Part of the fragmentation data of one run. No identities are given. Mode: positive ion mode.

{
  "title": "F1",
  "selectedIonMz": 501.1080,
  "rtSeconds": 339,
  "data": [[269.0471,100.0],[219.0243,98.6],[265.1093,66.1],[207.0629,47.1],[292.2448,32.9],[425.0856,32.0],[327.0877,29.0],[265.1265,26.0],[265.1021,24.7],[114.0953,20.9],[365.0444,20.7],[277.0602,20.5],[245.1833,18.4],[468.1937,18.4],[100.1107,17.5],[362.1295,17.2],[229.0477,16.9],[436.3297,16.3],[322.2073,14.5],[291.1111,14.2],[201.0897,13.0],[121.0244,12.1]]
}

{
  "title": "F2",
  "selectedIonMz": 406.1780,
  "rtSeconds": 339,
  "data": [[114.0919,100.0],[207.0734,43.6],[165.1249,36.9],[196.1737,29.7],[149.0307,27.2],[125.0632,25.5],[388.2696,25.5],[268.2252,24.8],[201.1151,24.5],[214.1890,23.4],[149.0163,21.7],[207.0603,19.8],[389.1732,19.3],[397.2133,18.6],[225.1289,17.2],[326.2793,17.2],[150.1360,16.9],[229.0523,16.6],[278.1395,16.6],[166.1192,16.2],[271.1728,16.2],[215.0541,15.9]]
}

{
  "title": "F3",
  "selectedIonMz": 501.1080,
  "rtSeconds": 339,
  "data": [[265.1158,100.0],[269.0386,82.9],[219.0262,74.0],[114.0905,71.2],[425.0807,64.6],[149.0222,51.0],[265.0998,37.7],[327.0948,36.8],[114.0966,34.5],[121.0284,33.5],[207.0665,32.1],[243.1364,32.1],[235.0240,31.6],[420.2522,31.3],[208.1641,31.1],[220.1809,31.1],[291.7212,30.2],[344.0992,27.8],[290.1468,27.4],[286.9877,26.4],[439.3626,26.4],[328.1137,25.9]]
}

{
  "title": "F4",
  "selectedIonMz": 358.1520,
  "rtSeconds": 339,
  "data": [[276.1036,100.0],[258.0944,19.3],[277.1056,10.2],[230.0977,5.3],[114.0954,4.3]]
}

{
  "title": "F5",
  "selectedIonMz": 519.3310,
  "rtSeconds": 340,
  "data": [[455.3291,100.0],[182.1640,93.5],[243.0289,93.5],[228.1564,71.0],[354.9901,70.1],[337.2896,69.2],[265.1194,68.8],[259.2336,68.2],[207.0642,67.3],[510.4702,66.4],[369.1298,64.5],[341.2469,60.7],[468.8236,57.0],[323.2379,55.1],[441.3389,55.1],[241.1516,51.4],[192.0344,43.0],[237.1685,43.0],[224.1237,41.1],[246.1065,41.1],[388.1609,41.1],[454.8729,41.1]]
}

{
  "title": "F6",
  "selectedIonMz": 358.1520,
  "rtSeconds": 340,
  "data": [[276.1046,100.0],[298.2410,27.3],[277.1084,23.3],[133.0702,11.2],[277.0959,9.9],[181.1014,9.6],[258.0884,9.5],[127.0820,7.8],[216.1754,7.6],[222.1418,7.2],[260.1078,7.0],[243.1062,6.6],[233.0914,6.2],[271.1422,6.2],[294.1951,6.1],[215.1100,5.9],[244.1918,5.9],[310.1972,5.9],[337.1859,5.9],[255.0706,5.6],[171.0665,5.5],[259.0982,5.2]]
}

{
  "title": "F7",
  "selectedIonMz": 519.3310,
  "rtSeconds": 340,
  "data": [[265.1180,100.0],[210.1494,63.3],[421.2379,50.0],[389.8132,44.0],[114.0902,38.3],[341.2549,38.0],[181.1283,36.7],[446.3671,36.7],[297.2386,35.5],[321.2758,35.5],[268.2114,35.4],[479.1382,33.1],[114.0970,32.7],[256.1986,31.0],[390.3190,30.7],[454.3464,29.9],[318.2391,28.9],[324.1538,28.9],[211.1583,27.7],[256.1588,27.7],[222.1195,25.9],[458.3120,25.9]]
}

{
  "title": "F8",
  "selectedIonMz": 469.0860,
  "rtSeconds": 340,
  "data": [[237.0766,100.0],[193.0501,30.1],[238.0781,4.9],[215.1312,4.7]]
}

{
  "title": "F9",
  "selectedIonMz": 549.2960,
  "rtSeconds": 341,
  "data": [[549.3008,100.0],[89.0603,51.8],[144.0770,30.1],[133.0871,27.6],[166.0877,18.8],[500.8866,18.6],[505.6858,16.5],[114.0953,13.2],[208.0743,12.3],[221.1437,12.3],[432.2657,12.3],[138.0600,11.6],[303.6995,11.4],[202.0313,9.6],[159.0906,9.0],[184.1822,9.0],[247.1409,9.0],[431.1814,8.6],[441.2006,8.6],[146.1216,8.1],[435.1302,8.1],[238.1578,7.7]]
}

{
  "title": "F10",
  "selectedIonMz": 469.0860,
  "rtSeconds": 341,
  "data": [[237.0760,100.0],[193.0501,33.4],[238.0793,5.9],[149.0237,5.1]]
}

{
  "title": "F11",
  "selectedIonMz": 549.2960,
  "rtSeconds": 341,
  "data": [[133.0849,100.0],[314.2636,44.0],[251.0941,40.4],[177.1191,36.4],[490.9640,31.6],[207.0809,29.6],[177.1073,26.8],[394.1243,24.4],[163.1015,22.4],[199.1007,22.4],[232.1294,20.8],[295.7007,20.8],[453.3553,20.0],[421.1786,19.2],[444.8214,18.8],[523.2731,18.8],[193.0471,17.6],[222.1487,17.6],[322.7451,17.6],[442.3299,17.6],[144.0734,16.8],[202.1165,16.8]]
}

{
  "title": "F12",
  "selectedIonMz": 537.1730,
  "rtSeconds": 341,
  "data": [[265.1078,100.0],[149.0221,17.5],[207.0659,17.4],[273.0939,12.0],[287.0941,7.9],[211.1032,6.4],[480.2356,6.0],[189.0586,5.9],[266.1063,5.8],[458.2355,5.7],[208.0734,5.5],[266.1173,5.2],[133.0917,5.0],[479.1580,4.5],[480.1653,4.4],[332.1533,4.1]]
}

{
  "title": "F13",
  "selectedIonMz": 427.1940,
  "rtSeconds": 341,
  "data": [[427.1938,100.0],[114.0915,17.5],[347.2649,9.3],[238.1620,9.1],[118.0959,8.1],[375.2735,7.7],[193.0461,7.6],[149.0258,7.2],[388.6544,6.9],[346.2429,6.7],[181.1274,6.6],[381.0904,6.6],[112.1110,6.2],[237.0749,6.0],[248.0736,6.0],[410.2515,5.9],[271.1760,5.7],[253.1154,5.5],[200.1747,5.3],[267.1238,5.3],[321.1048,5.3],[329.1907,5.3]]
}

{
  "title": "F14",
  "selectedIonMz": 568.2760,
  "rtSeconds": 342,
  "data": [[428.2073,100.0],[210.1501,80.0],[300.1602,72.7],[383.2779,67.2],[361.7139,62.7],[165.0234,61.8],[228.1642,60.9],[114.0900,56.2],[454.3205,53.6],[479.2493,51.8],[435.1351,50.9],[114.0967,49.8],[327.1779,41.8],[389.1790,41.8],[512.8768,41.8],[266.2029,40.0],[317.7246,40.0],[332.1259,39.1],[123.0854,37.3],[262.7332,37.3],[286.2202,36.4],[550.3717,36.4]]
}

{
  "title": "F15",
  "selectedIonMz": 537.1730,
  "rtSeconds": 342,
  "data": [[265.1083,100.0],[273.0965,24.7],[149.0212,22.1],[207.0608,15.1],[458.2308,12.4],[207.0710,11.7],[266.1071,10.5],[480.2227,8.7],[313.1242,8.0],[479.1466,6.1],[149.0318,5.7],[287.0912,5.6],[479.2035,5.1],[208.0663,4.1]]
}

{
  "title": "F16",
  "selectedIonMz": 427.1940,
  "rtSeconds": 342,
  "data": [[193.0476,100.0],[114.0906,73.1],[209.1716,67.5],[112.1199,63.7],[284.2483,41.8],[237.0832,38.2],[114.0967,36.5],[149.0238,35.1],[392.2795,34.5],[222.1537,33.9],[231.1245,33.3],[290.2309,33.3],[410.2909,33.3],[237.1139,32.1],[221.0959,30.9],[148.0831,30.3],[85.0320,29.7],[95.0574,29.7],[181.0878,29.1],[240.2076,29.1],[346.8983,27.9],[383.1737,27.3]]
}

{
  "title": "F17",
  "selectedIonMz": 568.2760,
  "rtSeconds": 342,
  "data": [[291.1711,100.0],[451.2429,65.1],[217.0554,63.6],[550.3552,61.7],[551.2415,56.6],[483.7149,49.6],[114.0889,48.0],[436.3211,46.5],[245.1906,44.9],[532.3500,41.1],[363.1596,39.5],[219.1409,38.7],[511.8836,38.5],[358.2788,34.9],[200.0651,33.3],[387.1308,33.3],[479.2035,33.3],[217.1354,32.5],[207.0617,31.8],[233.0109,31.8],[205.1675,31.0],[223.1444,31.0]]
}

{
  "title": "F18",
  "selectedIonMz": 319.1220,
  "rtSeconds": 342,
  "data": [[237.1639,100.0],[204.1775,42.2],[258.2218,32.2],[273.1445,27.0],[219.1575,26.5],[219.1441,24.0],[273.2508,23.2],[145.1008,21.4],[231.1336,20.0],[210.1509,19.4],[278.1369,19.0],[176.0694,15.2],[119.0864,15.0],[237.0803,12.4],[274.2495,12.0],[148.1207,11.2],[278.1746,10.4],[283.1119,9.8],[219.1976,9.4],[164.9748,9.0],[237.1357,9.0],[159.1144,8.8]]
}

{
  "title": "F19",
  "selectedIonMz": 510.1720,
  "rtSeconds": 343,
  "data": [[232.0682,100.0],[114.0912,35.9],[301.1118,35.6],[232.0871,30.7],[286.1200,30.5],[207.0715,30.4],[207.0614,30.2],[301.1282,25.4],[302.1269,23.1],[247.0810,21.7],[286.1076,21.3],[210.1517,18.4],[279.0041,14.7],[233.0880,13.1],[247.0668,12.9],[301.1021,12.0],[502.1526,11.9],[248.0846,11.7],[429.1699,11.7],[149.0289,11.5],[324.7670,11.5],[196.1698,10.8]]
}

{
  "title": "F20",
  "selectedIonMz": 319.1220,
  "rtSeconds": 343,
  "data": [[237.1635,100.0],[219.1479,45.5],[176.0760,39.4],[237.1515,38.3],[204.1744,33.1],[238.1602,30.5],[176.0670,26.9],[278.1365,26.2],[259.2247,25.1],[192.1341,22.3],[220.1358,21.7],[258.2230,20.0],[210.1441,19.5],[211.0704,17.8],[133.1001,17.5],[150.1301,17.2],[273.2382,16.7],[301.1378,16.6],[244.2047,16.4],[118.0679,13.5],[275.2016,13.3],[238.1735,12.8]]
}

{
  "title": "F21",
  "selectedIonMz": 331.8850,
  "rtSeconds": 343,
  "data": [[114.0939,100.0],[213.2066,73.6],[166.1301,54.0],[227.1744,48.0],[315.2440,47.4],[251.1791,46.9],[100.1121,37.6],[196.1676,36.2],[203.0637,36.0],[325.3111,32.2],[220.1840,31.1],[245.1496,31.1],[168.0566,30.0],[129.0686,27.8],[207.0699,26.7],[115.1038,22.9],[195.1582,22.9],[265.1100,22.9],[115.0964,21.9],[131.0812,21.8],[141.1194,21.8],[205.1707,21.3]]
}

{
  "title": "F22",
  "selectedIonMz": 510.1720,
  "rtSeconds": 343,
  "data": [[286.1172,100.0],[232.0693,78.9],[114.0925,51.4],[326.2896,47.3],[207.0797,40.9],[309.2748,39.0],[324.7615,39.0],[492.2819,38.2],[309.1047,33.2],[156.1180,31.5],[186.1218,31.5],[429.2004,30.3],[149.0234,29.5],[351.2571,28.2],[145.1342,27.4],[255.0963,26.9],[114.0978,26.6],[277.1840,25.3],[196.1698,24.9],[269.1438,24.5],[319.1118,24.5],[207.0654,24.4]]
}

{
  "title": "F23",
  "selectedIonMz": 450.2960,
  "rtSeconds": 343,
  "data": [[276.7253,100.0],[114.0930,99.6],[265.1172,63.3],[227.1734,61.0],[207.0631,48.3],[375.1884,42.4],[114.0868,40.5],[428.2233,40.5],[114.0998,39.6],[225.1352,39.5],[378.1552,38.4],[270.2168,37.2],[393.2317,37.2],[340.1629,36.6],[340.2671,36.0],[393.1555,36.0],[115.0767,35.5],[168.1143,34.9],[245.1770,34.9],[130.0942,34.3],[278.1031,33.7],[450.2953,33.6]]
}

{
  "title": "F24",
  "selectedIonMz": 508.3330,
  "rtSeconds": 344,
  "data": [[114.0936,100.0],[379.7752,45.2],[436.3087,34.3],[508.3329,32.3],[337.2530,29.0],[436.8170,26.5],[380.2690,24.6],[439.3733,23.8],[323.7597,22.3],[314.2251,22.2],[408.2758,19.6],[444.3420,19.4],[344.2611,18.4],[370.2763,18.4],[85.0471,18.2],[140.0739,17.5],[465.6714,17.5],[408.7786,17.0],[330.1710,16.5],[363.7894,16.3],[149.0296,15.3],[193.1481,14.8]]
}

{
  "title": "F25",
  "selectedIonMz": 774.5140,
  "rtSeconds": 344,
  "data": [[774.5208,100.0],[774.3959,0.8]]
}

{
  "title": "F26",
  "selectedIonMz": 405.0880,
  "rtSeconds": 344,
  "data": [[265.1076,100.0],[207.0662,60.0],[149.0240,11.8],[266.1140,8.6],[189.0562,6.9],[266.1002,4.1]]
}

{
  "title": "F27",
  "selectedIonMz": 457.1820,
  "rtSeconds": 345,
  "data": [[149.0716,100.0],[399.1690,33.3],[207.1130,18.8],[323.1137,16.3],[233.0917,15.7],[207.0638,13.3],[167.0818,10.2],[207.0751,9.1],[323.1272,8.7],[341.1273,8.6],[381.1516,8.0],[207.0531,7.8],[324.1227,6.8],[297.1285,6.2],[193.0586,6.0],[383.1381,5.9],[175.0506,5.9],[149.0275,5.3],[163.1219,5.3],[355.1781,5.2],[208.0650,5.1],[252.0904,5.1]]
}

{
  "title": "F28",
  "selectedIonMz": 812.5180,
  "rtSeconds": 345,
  "data": [[795.4976,100.0],[133.0840,27.0],[177.1158,21.5],[796.5033,19.0],[221.1451,18.3],[275.1869,12.1],[89.0614,10.6],[427.1091,10.6],[513.3256,8.3],[143.1053,7.9],[175.1013,7.9],[157.1197,6.6],[320.2229,6.0],[275.1964,5.9],[794.2876,5.5],[612.8118,5.4],[157.0921,5.2],[601.3716,5.2],[107.0865,5.1],[231.1552,5.1],[265.1661,5.1],[637.3206,5.1]]
}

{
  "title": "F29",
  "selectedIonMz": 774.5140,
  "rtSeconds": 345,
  "data": [[774.5212,100.0],[719.4245,0.7],[715.2219,0.5]]
}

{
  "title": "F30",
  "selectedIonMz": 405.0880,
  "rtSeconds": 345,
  "data": [[265.1076,100.0],[207.0649,55.7],[189.0554,10.2],[149.0237,9.5],[266.1087,8.7],[208.0718,4.0]]
}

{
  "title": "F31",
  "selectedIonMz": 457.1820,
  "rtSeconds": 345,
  "data": [[149.0714,100.0],[399.1653,23.5],[323.1125,18.3],[207.1130,17.7],[233.0910,17.1],[207.0645,14.9],[355.1773,14.5],[233.1031,11.0],[399.1771,10.2],[167.0790,10.2],[114.0905,7.7],[207.1416,7.5],[400.1720,7.1],[208.1142,6.9],[381.1471,6.7],[157.0539,6.7],[175.0509,6.7],[435.8122,6.7],[381.1693,6.4],[150.0767,5.7],[268.1413,5.3],[233.0814,5.3]]
}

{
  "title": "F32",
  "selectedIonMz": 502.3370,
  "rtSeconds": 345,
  "data": [[114.0918,100.0],[228.1604,77.8],[210.1543,57.4],[268.2140,36.9],[210.1447,31.2],[100.1144,30.6],[227.1887,29.1],[227.1752,25.3],[275.2050,25.0],[182.1559,24.1],[155.1321,23.9],[324.7572,23.9],[341.2469,23.6],[337.2343,21.8],[436.3372,20.7],[389.8076,20.5],[340.2603,18.9],[323.2419,18.7],[210.1615,18.6],[330.2536,18.2],[266.2073,18.0],[322.2552,17.8]]
}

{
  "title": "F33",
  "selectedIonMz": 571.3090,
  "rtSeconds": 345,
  "data": [[133.0870,100.0],[571.3031,67.9],[437.8610,41.3],[454.2345,37.0],[280.1051,32.7],[448.8305,27.6],[543.6796,25.2],[511.4108,24.8],[431.8581,20.9],[144.0768,20.1],[341.2461,19.3],[177.1183,18.9],[167.0974,18.1],[209.1698,17.7],[177.1077,17.3],[166.0896,17.2],[432.1247,16.9],[89.0580,16.5],[97.0712,15.7],[407.7995,15.0],[209.0785,14.6],[400.1896,14.2]]
}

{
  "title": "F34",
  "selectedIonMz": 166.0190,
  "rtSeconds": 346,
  "data": [[84.9599,100.0],[84.9676,57.6],[93.0350,29.8],[121.0322,25.3],[121.0428,16.2],[65.0410,15.5],[81.0748,12.3],[139.0520,11.8],[96.0921,10.9],[65.0360,10.8],[105.0673,9.0],[151.0225,9.0],[109.0698,7.9],[105.0325,7.5],[64.9821,7.4],[151.0560,6.6],[107.0917,6.3],[149.0171,6.3],[94.0365,5.7],[151.0376,5.7],[109.0544,5.5],[122.0296,5.2]]
}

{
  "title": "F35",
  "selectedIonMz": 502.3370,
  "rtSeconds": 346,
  "data": [[114.0909,100.0],[210.1501,42.8],[275.2044,33.7],[220.2009,30.0],[114.0973,25.0],[268.2203,21.8],[228.1673,20.5],[341.2499,19.1],[323.2336,16.5],[446.8736,16.4],[196.1776,15.2],[381.8032,14.9],[389.8110,14.9],[148.1204,14.5],[228.1561,13.7],[301.0819,13.7],[211.1570,13.5],[213.1981,12.3],[84.0836,12.2],[147.1160,11.8],[155.1312,11.7],[224.1265,11.2]]
}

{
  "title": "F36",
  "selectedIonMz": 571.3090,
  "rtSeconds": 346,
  "data": [[268.7297,100.0],[177.1135,41.6],[166.0907,41.0],[292.1649,40.5],[114.0925,35.5],[107.0937,32.8],[324.7738,30.6],[243.0439,30.1],[323.2297,29.5],[382.1502,29.5],[283.2012,27.3],[351.1581,26.8],[196.1804,25.7],[386.7646,25.7],[161.1402,25.1],[207.0683,25.1],[221.1369,24.6],[337.2236,24.6],[441.2685,24.6],[397.1577,24.1],[144.0764,22.4],[221.1216,22.4]]
}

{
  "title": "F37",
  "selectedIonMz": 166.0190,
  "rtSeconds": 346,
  "data": [[84.9590,100.0],[121.0339,34.7],[65.0412,30.2],[149.0228,20.1],[139.0626,15.7],[77.0398,13.6],[79.0522,12.5],[121.0229,9.4],[152.0636,9.4],[92.0541,8.6],[121.0811,7.8],[75.0198,7.0],[91.0524,6.3],[125.0598,6.3],[140.0571,6.3],[110.0714,6.0],[115.0531,5.2],[117.0553,5.2],[134.0416,5.0],[149.0302,5.0],[96.9938,4.7],[109.0669,4.7]]
}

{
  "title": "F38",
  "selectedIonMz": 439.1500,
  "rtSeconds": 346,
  "data": [[149.0240,100.0],[207.0648,83.0],[114.0916,25.0],[189.0550,23.4],[149.0355,19.4],[89.0634,17.9],[157.0537,16.3],[265.1034,12.7],[89.0583,12.1],[210.1491,11.5],[435.3368,10.4],[196.0925,10.0],[111.0456,9.9],[349.1852,9.8],[268.2142,9.5],[150.0273,9.4],[220.1899,8.7],[397.3008,8.3],[129.0535,8.0],[305.1571,8.0],[306.1662,8.0],[341.2504,7.9]]
}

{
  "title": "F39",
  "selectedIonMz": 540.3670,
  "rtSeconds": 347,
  "data": [[114.0930,100.0],[341.2404,50.6],[322.2527,36.9],[268.7181,33.8],[196.1703,27.2],[443.3380,26.1],[276.7176,24.9],[268.2251,24.8],[446.8583,24.8],[228.1821,24.2],[380.2466,22.8],[411.3257,22.0],[439.3671,22.0],[148.1271,21.7],[100.1085,20.3],[213.2015,18.8],[540.3733,18.1],[114.1003,17.5],[228.1521,17.3],[229.1629,16.6],[226.1860,16.5],[523.2697,16.5]]
}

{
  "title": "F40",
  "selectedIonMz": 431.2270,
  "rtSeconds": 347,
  "data": [[431.2217,100.0],[208.0683,75.3],[149.0242,67.1],[150.0240,42.5],[207.0589,41.9],[207.0707,33.4],[150.0314,25.2],[149.0335,19.3],[155.1321,18.7],[359.2762,17.4],[209.0743,14.5],[359.2631,12.9],[349.1904,12.8],[89.0612,12.7],[189.0428,12.3],[359.1994,12.1],[136.1012,12.1],[196.1679,11.3],[209.1704,11.3],[248.1260,11.1],[95.0878,10.9],[133.0941,10.6]]
}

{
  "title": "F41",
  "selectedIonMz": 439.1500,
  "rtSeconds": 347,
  "data": [[149.0254,100.0],[207.0663,47.0],[189.0538,38.3],[157.0497,17.6],[114.0902,17.5],[196.1721,15.8],[209.1672,15.1],[277.0717,13.1],[247.0976,11.0],[150.0381,10.4],[208.0644,9.9],[422.3197,9.7],[320.1696,9.3],[421.2353,8.2],[278.9789,7.4],[210.1512,7.3],[265.1034,7.3],[227.1758,7.3],[404.2119,6.9],[120.1063,6.6],[437.2355,6.5],[155.1356,6.2]]
}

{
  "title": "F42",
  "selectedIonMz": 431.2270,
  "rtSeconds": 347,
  "data": [[207.0676,100.0],[431.2245,97.2],[208.0641,60.4],[149.0247,56.8],[150.0288,54.4],[208.0785,31.6],[393.2122,27.0],[277.1924,18.8],[265.1097,17.5],[359.2719,14.5],[413.2104,12.1],[395.1887,11.9],[209.0733,11.7],[212.0787,11.3],[196.1720,11.1],[204.1525,10.9],[390.1168,10.9],[245.1194,9.3],[191.0399,9.1],[133.0866,8.9],[391.1976,8.9],[114.0976,8.6]]
}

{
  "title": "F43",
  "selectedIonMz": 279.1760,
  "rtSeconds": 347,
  "data": [[201.0458,100.0],[162.0924,88.8],[243.1881,30.9],[261.1960,30.9],[201.0588,12.9],[136.1137,12.4],[161.1084,11.8],[202.0502,8.4],[134.1019,7.1],[134.0939,5.3],[146.1001,4.2]]
}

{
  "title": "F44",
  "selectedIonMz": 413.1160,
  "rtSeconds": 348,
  "data": [[149.0245,100.0],[207.0657,79.0],[208.0701,10.5],[149.0687,8.1],[123.0934,6.1],[167.0797,5.8],[114.0892,4.7],[150.0289,4.0]]
}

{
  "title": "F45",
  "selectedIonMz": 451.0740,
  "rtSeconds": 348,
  "data": [[114.0984,100.0],[280.2257,88.1],[334.1554,80.8],[273.0961,68.2],[196.1736,62.7],[114.0919,62.0],[122.1043,61.8],[343.3147,60.9],[261.1282,58.1],[209.1702,56.3],[212.1697,55.5],[347.9438,55.4],[393.1464,54.5],[56.0507,50.9],[244.1781,50.9],[228.1599,48.2],[189.1677,45.4],[266.2109,44.5],[99.0554,43.6],[395.1718,43.6],[233.0919,41.8],[228.1715,40.9]]
}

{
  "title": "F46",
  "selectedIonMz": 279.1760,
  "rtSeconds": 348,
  "data": [[201.0479,100.0],[162.0930,43.3],[261.1964,17.9],[243.1829,7.4],[262.2017,7.2],[202.0522,6.7],[261.2070,5.6]]
}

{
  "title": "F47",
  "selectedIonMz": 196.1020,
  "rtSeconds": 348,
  "data": [[114.0552,100.0],[82.0311,34.5],[82.0267,10.1],[141.0703,7.9],[181.0985,6.3],[98.0662,5.4],[180.0799,4.5],[140.0428,4.1]]
}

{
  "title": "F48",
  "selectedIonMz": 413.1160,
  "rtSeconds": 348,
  "data": [[149.0247,100.0],[207.0649,62.8],[149.0715,16.1],[167.0776,15.1],[167.0846,11.4],[208.0725,10.5],[123.0920,9.2],[149.0799,7.0],[150.0261,5.3],[189.1413,5.2],[114.0933,5.0],[121.0255,4.7],[189.0609,4.6],[308.2795,4.6],[86.0652,4.1]]
}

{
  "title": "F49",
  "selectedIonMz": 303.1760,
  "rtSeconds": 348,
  "data": [[221.1282,100.0],[139.0504,19.5],[222.1318,9.5],[121.0403,9.2]]
}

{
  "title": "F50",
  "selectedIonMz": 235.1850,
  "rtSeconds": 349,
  "data": [[136.1122,100.0],[153.1401,35.8],[71.0603,15.3],[176.1538,8.4],[155.0491,7.1],[137.0994,6.6],[137.1282,6.5],[123.0401,6.4],[137.1161,5.4],[218.0806,5.3],[57.0383,5.2],[83.0807,4.9],[208.1151,4.8],[145.0645,4.5],[133.1042,4.2],[105.0701,4.1]]
}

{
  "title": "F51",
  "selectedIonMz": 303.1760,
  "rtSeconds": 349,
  "data": [[221.1282,100.0],[139.0504,20.9],[121.0403,11.0],[222.1306,7.6]]
}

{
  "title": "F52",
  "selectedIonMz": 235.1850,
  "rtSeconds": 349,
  "data": [[136.1105,100.0],[153.1458,45.3],[136.1188,35.2],[153.1364,27.0],[71.0592,10.7],[153.1571,10.1],[119.0905,9.8],[93.0755,9.5],[129.0712,9.4],[105.0686,8.7],[220.1193,8.6],[194.0985,7.9],[94.0826,6.2],[221.1190,6.1],[207.1097,6.1],[131.0513,5.1],[134.0981,4.8],[123.0786,4.7],[152.9081,4.5],[161.0863,4.3],[202.0831,4.2],[146.0914,4.1]]
}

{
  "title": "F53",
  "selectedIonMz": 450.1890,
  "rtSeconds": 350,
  "data": [[114.0902,100.0],[182.1288,96.5],[230.2292,94.5],[196.1772,89.4],[260.2056,88.4],[242.1504,84.3],[233.0870,78.0],[114.0983,77.6],[139.1139,76.2],[332.1186,65.1],[182.1589,64.0],[326.2821,64.0],[111.0450,61.0],[329.1829,60.0],[276.7169,55.9],[189.0921,54.9],[310.2350,53.9],[197.1823,53.6],[268.2171,53.5],[408.2396,52.8],[125.0269,49.8],[123.1163,47.8]]
}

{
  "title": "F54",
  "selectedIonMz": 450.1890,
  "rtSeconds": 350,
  "data": [[114.0902,100.0],[450.1917,47.0],[375.1164,28.5],[171.0850,26.0],[369.1952,23.9],[326.3028,22.9],[369.2279,22.1],[331.7513,21.0],[409.2651,20.2],[114.1005,19.8],[303.1802,18.9],[381.3178,16.9],[182.1532,14.9],[213.2008,14.3],[377.3315,14.3],[239.1680,13.2],[276.7205,13.2],[210.1427,12.5],[369.1807,12.2],[152.0746,11.9],[99.0834,11.4],[275.7271,11.4]]
}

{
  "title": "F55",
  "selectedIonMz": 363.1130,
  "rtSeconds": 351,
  "data": [[114.0888,100.0],[149.0223,80.5],[149.0310,45.3],[180.1921,45.3],[207.0618,41.6],[246.0557,40.4],[360.4039,39.1],[191.0695,37.9],[141.1315,37.3],[145.0664,36.7],[114.0989,34.8],[145.0999,33.5],[190.1198,33.5],[345.1654,32.9],[179.0783,31.1],[150.1004,31.1],[159.1181,29.2],[345.2462,29.2],[277.1973,26.7],[200.0854,25.5],[205.1350,25.5],[264.1870,24.8]]
}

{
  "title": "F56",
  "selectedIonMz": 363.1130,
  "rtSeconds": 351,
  "data": [[114.0913,100.0],[149.0284,96.1],[192.0179,69.7],[207.0748,69.7],[323.1526,60.0],[149.0222,53.2],[179.1517,52.5],[200.1951,49.5],[148.1192,43.5],[178.1230,43.5],[228.1826,39.7],[189.0611,38.3],[304.2061,37.5],[346.2194,36.7],[182.1304,36.0],[305.1658,36.0],[147.0418,33.7],[235.0974,30.8],[186.1048,30.0],[100.1157,29.3],[225.1692,29.3],[177.1341,28.5]]
}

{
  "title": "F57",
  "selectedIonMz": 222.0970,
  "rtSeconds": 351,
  "data": [[207.1100,100.0],[178.0495,43.7],[121.0317,37.6],[207.0985,32.6],[220.1169,27.4],[204.0727,23.6],[150.0353,21.4],[120.0833,20.9],[111.0068,19.3],[130.0795,17.9],[206.0952,16.8],[112.0184,16.7],[151.0529,16.3],[162.0985,16.3],[206.0835,16.3],[136.0194,15.6],[137.0267,15.6],[195.1046,14.8],[67.0523,14.8],[179.0436,14.4],[121.0233,14.1],[131.0746,14.1]]
}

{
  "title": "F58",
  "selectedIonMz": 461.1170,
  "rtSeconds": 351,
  "data": [[265.1116,100.0],[149.0245,52.2],[265.0995,36.1],[207.0677,31.5],[266.1120,16.3],[157.0515,13.9],[114.0929,12.6],[287.0927,10.0],[437.2361,9.5],[215.0872,8.9],[189.0546,8.6],[114.0878,7.6],[133.0853,7.1],[289.1568,7.0],[144.0802,6.6],[197.1566,6.2],[150.0239,6.1],[247.0641,4.8]]
}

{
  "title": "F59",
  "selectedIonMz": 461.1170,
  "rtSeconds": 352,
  "data": [[265.1074,100.0],[149.0247,47.5],[207.0645,28.0],[215.0909,15.6],[266.1151,10.8],[157.0484,8.3],[215.1010,7.6],[287.0940,6.8],[114.0921,4.4]]
}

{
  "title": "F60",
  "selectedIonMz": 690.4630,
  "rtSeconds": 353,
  "data": [[573.2042,100.0],[634.2614,81.9],[585.3681,55.2],[345.1953,45.7],[457.7309,38.8],[565.4073,37.9],[623.2473,35.3],[363.1440,34.5],[274.1517,33.6],[567.3287,33.6],[436.1137,32.8],[564.4139,31.0],[243.2118,30.2],[328.6728,29.3],[227.1335,28.4],[490.2040,28.4],[584.9059,28.4],[609.2782,28.4],[580.1856,27.6],[511.5389,25.8],[592.3666,25.8],[611.2356,25.8]]
}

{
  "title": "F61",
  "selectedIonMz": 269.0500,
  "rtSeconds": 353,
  "data": [[149.0233,100.0],[121.0286,52.5],[121.0364,12.5],[150.0267,6.1]]
}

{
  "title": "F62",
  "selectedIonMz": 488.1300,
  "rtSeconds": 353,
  "data": [[279.1387,100.0],[114.0914,72.9],[250.1197,50.6],[115.0960,35.4],[206.0443,33.0],[210.1531,30.8],[452.8297,27.6],[209.1709,27.3],[239.1001,24.5],[284.2599,24.4],[233.1144,23.9],[210.1438,23.5],[228.1620,22.4],[282.3174,21.4],[220.1810,21.1],[196.1659,20.8],[439.3603,20.8],[233.0942,18.6],[212.1782,18.3],[207.1147,17.7],[207.0640,17.3],[276.7261,17.1]]
}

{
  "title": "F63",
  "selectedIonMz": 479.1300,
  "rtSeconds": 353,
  "data": [[265.1072,100.0],[207.0660,14.0],[375.1080,7.5],[266.1115,6.9],[149.0219,4.4]]
}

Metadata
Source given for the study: cover crops
Preparation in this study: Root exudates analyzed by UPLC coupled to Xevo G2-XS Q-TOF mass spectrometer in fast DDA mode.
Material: root exudate
Study: CoverCrop RootExudates LCMS/MS DDA
Repository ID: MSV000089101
